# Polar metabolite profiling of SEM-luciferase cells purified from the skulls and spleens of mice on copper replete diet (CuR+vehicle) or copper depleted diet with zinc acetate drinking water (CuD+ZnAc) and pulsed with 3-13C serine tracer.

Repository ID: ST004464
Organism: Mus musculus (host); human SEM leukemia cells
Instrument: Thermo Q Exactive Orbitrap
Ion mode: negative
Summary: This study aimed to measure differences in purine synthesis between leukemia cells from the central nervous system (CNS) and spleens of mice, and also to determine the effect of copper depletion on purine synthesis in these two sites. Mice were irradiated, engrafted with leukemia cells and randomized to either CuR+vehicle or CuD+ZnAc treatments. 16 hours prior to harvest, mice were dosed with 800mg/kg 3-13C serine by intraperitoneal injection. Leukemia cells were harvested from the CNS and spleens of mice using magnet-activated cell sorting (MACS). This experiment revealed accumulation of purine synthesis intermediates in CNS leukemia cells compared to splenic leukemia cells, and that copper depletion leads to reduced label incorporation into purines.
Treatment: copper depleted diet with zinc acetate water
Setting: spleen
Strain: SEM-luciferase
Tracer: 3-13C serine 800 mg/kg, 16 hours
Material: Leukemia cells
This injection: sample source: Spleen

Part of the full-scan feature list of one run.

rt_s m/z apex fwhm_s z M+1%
757 265.057 8.7e4 12 - -
757 391.053 7.9e4 9 - -
758 178.051 1.0e5 15 - -
760 321.047 4.5e5 20 - -
760 396.972 2.3e5 8 - -
760 153.991 2.2e5 32 - -
760 186.041 1.1e5 80 - -
760 246.024 9.7e4 13 - -
760 94.984 9.4e4 22 - -
761 337.042 1.4e6 14 1 16
761 323.063 3.4e5 15 - -
761 293.052 8.2e4 18 - -
762 397.965 3.3e5 139 - -
762 268.047 1.7e5 36 - -
762 235.122 1.1e5 6 - -
762 398.019 8.5e4 8 - -
762 151.052 8.3e4 18 - -
762 141.031 7.0e4 6 - -
762 228.015 7.0e4 18 - -
763 185.969 5.1e5 27 - -
763 381.032 1.6e5 18 - -
763 312.009 1.5e5 68 - -
763 421.064 1.2e5 22 - -
763 228.999 1.1e5 14 - -
763 271.229 7.4e4 7 - -
763 228.161 7.2e4 15 - -
764 361.043 4.7e5 18 - -
764 387.058 2.2e5 18 - -
764 318.892 1.8e5 18 - -
764 490.876 1.4e5 27 - -
764 199.098 1.3e5 25 - -
764 219.176 1.1e5 39 - -
764 198.014 9.9e4 12 - -
766 197.978 3.3e5 24 - -
766 125.900 2.7e5 19 - -
766 154.963 1.3e5 18 - -
766 353.037 1.2e5 12 - -
766 343.031 9.9e4 6 - -
766 227.093 9.7e4 8 - -
766 211.025 8.8e4 7 - -
